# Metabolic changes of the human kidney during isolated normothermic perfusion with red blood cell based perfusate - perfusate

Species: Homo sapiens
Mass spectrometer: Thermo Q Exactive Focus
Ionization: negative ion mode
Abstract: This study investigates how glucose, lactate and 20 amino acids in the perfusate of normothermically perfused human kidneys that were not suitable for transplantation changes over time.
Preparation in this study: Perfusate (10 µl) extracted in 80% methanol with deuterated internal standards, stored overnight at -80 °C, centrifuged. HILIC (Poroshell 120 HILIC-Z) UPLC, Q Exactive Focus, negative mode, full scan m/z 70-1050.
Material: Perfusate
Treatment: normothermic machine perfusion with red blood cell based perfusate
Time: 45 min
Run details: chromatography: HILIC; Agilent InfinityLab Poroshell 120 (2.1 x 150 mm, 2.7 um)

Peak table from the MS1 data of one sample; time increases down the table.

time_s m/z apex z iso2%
344 144.066 3.8e4 - -
345 89.001 2.1e5 - -
345 167.837 1.6e5 - -
345 285.270 3.4e4 - -
345 162.982 7.1e4 - -
346 152.035 8.2e4 - -
346 241.030 4.4e4 - -
347 133.031 1.1e5 - -
347 89.047 2.7e5 - -
348 92.034 4.2e4 - -
348 235.120 5.9e4 - -
348 89.042 4.5e4 - -
348 89.006 4.4e4 - -
350 135.031 4.4e4 - -
350 89.047 2.2e5 - -
350 89.002 2.3e5 - -
350 192.078 4.6e4 - -
352 188.049 3.9e4 - -
353 186.975 3.4e4 - -
353 92.034 4.4e4 - -
354 89.001 6.4e4 - -
355 89.003 1.2e5 - -
355 89.001 7.8e4 - -
355 209.129 3.2e4 - -
357 89.046 1.8e5 - -
357 129.017 1.0e5 - -
357 92.034 4.0e4 - -
358 312.074 4.1e4 - -
358 157.012 1.0e5 - -
360 89.047 1.6e5 - -
360 92.034 4.3e4 - -
361 374.066 1.6e5 - -
361 89.002 1.4e5 - -
361 105.019 3.5e4 - -
362 152.035 7.2e4 - -
362 92.034 5.1e4 - -
362 89.001 1.4e5 - -
363 311.070 2.6e5 - -
363 142.051 3.9e4 - -
363 182.028 1.0e5 - -
364 89.002 1.5e5 - -
364 89.047 1.6e5 - -
365 105.019 4.6e4 - -
365 89.002 1.5e5 - -
367 105.019 4.4e4 - -
368 89.002 1.5e5 - -
368 89.047 1.2e5 - -
369 89.047 1.4e5 - -
369 188.083 3.4e4 - -
369 161.108 1.1e5 - -
369 92.034 5.1e4 - -
369 131.061 5.0e4 - -
372 89.002 1.3e5 - -
374 105.019 3.9e4 - -
375 92.034 4.8e4 - -
375 89.047 1.1e5 - -
376 155.874 5.4e4 - -
377 89.047 6.3e4 - -
378 89.002 1.1e5 - -
379 349.074 1.9e5 - -
381 89.047 1.1e5 - -
383 143.035 6.7e4 - -
386 193.071 4.1e4 - -
387 89.047 9.2e4 - -
391 89.046 8.2e4 - -
392 326.099 3.6e4 - -
393 171.947 3.2e4 - -
393 89.002 8.4e4 - -
394 263.104 1.3e5 - -
394 143.035 8.5e4 - -
397 245.895 2.6e5 - -
397 215.053 3.4e4 - -
399 92.034 4.8e4 - -
401 143.035 9.6e4 - -
402 202.061 3.5e4 - -
404 200.061 7.8e4 - -
405 127.001 1.4e5 - -
407 143.035 1.1e5 - -
408 89.002 6.4e4 - -
410 184.048 4.8e4 - -
410 185.043 5.6e4 - -
411 176.984 3.5e4 - -
412 283.103 5.9e4 - -
413 111.020 1.0e5 - -
417 89.002 5.1e4 - -
418 143.035 1.8e5 - -
419 89.003 4.3e4 - -
429 116.972 6.3e4 - -
430 71.014 1.2e5 - -
430 382.955 3.9e4 - -
430 166.835 3.4e4 - -
431 373.061 8.6e4 - -
432 278.077 6.3e4 - -
432 89.048 3.2e4 - -
433 89.002 4.1e4 - -
434 143.991 4.8e4 - -
435 457.137 5.1e4 - -
436 166.054 2.6e5 - -
436 71.014 1.5e5 - -
439 237.015 4.2e4 - -
440 297.080 6.1e4 - -
440 207.089 3.4e4 - -
441 276.077 1.5e5 - -
441 89.002 3.5e4 - -
441 248.080 4.0e4 - -
442 71.014 1.7e5 - -
445 194.046 4.1e4 - -
445 89.047 3.2e4 - -
445 214.047 5.0e4 - -
446 332.084 1.0e5 - -
446 140.986 7.9e4 - -
447 190.859 9.5e4 - -
449 346.025 8.7e4 - -
450 319.006 7.7e4 - -
452 276.987 5.2e4 - -
454 127.001 2.4e5 - -
456 282.033 5.5e4 - -
456 217.878 3.9e4 - -
458 286.025 4.1e4 - -
459 71.014 3.0e5 - -
459 368.108 1.6e5 - -
461 366.109 3.1e5 - -
461 283.030 2.1e5 1 -
461 119.000 3.5e4 - -
461 218.033 2.1e5 - -
461 448.131 4.2e4 - -
461 232.105 3.2e4 - -
462 463.093 6.8e4 1 -
462 181.061 1.3e5 - -
464 105.989 3.9e4 - -
464 205.052 7.7e4 - -
464 381.101 5.6e4 - -
465 547.169 5.8e4 - -
465 224.074 1.4e5 - -
466 153.017 9.1e4 - -
467 244.056 1.0e5 - -
467 374.149 1.0e5 - -
467 119.070 3.3e4 - -
468 162.049 1.0e5 - -
468 131.035 2.3e5 - -
468 117.019 7.7e4 - -
468 72.993 4.3e4 - -
468 105.017 3.8e4 - -
469 185.094 7.6e4 - -
469 125.024 6.5e4 - -
469 114.028 5.5e4 - -
470 149.045 2.4e5 - -
470 321.080 1.8e5 - -
470 366.163 8.0e4 - -
470 249.095 2.5e5 - -
471 261.059 9.5e4 - -
471 178.944 3.4e4 - -
474 156.912 5.9e4 - -
474 135.045 5.3e4 - -
474 371.125 4.0e4 - -
475 181.137 3.3e4 - -
476 129.019 4.1e4 - -
477 181.009 3.2e4 - -
477 119.069 3.8e4 - -
477 241.082 1.3e5 - -
477 344.135 9.8e4 - -
477 167.083 4.0e4 - -
477 276.131 3.3e4 - -
478 247.124 4.0e4 - -
478 370.124 3.0e5 - -
479 124.066 7.0e4 - -
479 117.056 4.4e4 - -
479 466.142 3.6e4 - -
479 375.168 3.5e4 - -
480 118.927 3.4e4 - -
481 287.082 4.4e4 - -
482 125.900 5.6e4 - -
482 217.133 3.3e4 - -
482 160.935 2.2e5 - -
483 267.072 6.2e4 - -
483 251.999 5.7e4 - -
483 348.104 3.4e4 - -
483 95.014 3.2e4 - -
483 376.164 1.1e5 - -
483 287.082 4.3e4 - -
483 347.084 8.2e4 - -
484 165.005 2.8e5 1 -
484 123.902 1.6e5 - -
484 159.939 1.1e5 - -
485 237.077 1.0e5 - -
485 119.070 3.7e4 - -
485 168.018 8.5e4 - -
485 306.993 6.5e4 - -
485 153.992 4.4e4 - -
485 549.184 3.5e4 - -
486 361.135 3.1e5 - -
486 123.027 3.2e4 - -
486 230.017 1.5e5 - -
486 166.013 1.1e5 - -
486 249.024 5.0e4 - -
486 71.014 2.9e5 - -
486 189.003 4.3e4 - -
487 218.103 1.6e5 - -
487 229.144 1.3e5 1 -
487 147.066 1.2e5 - -
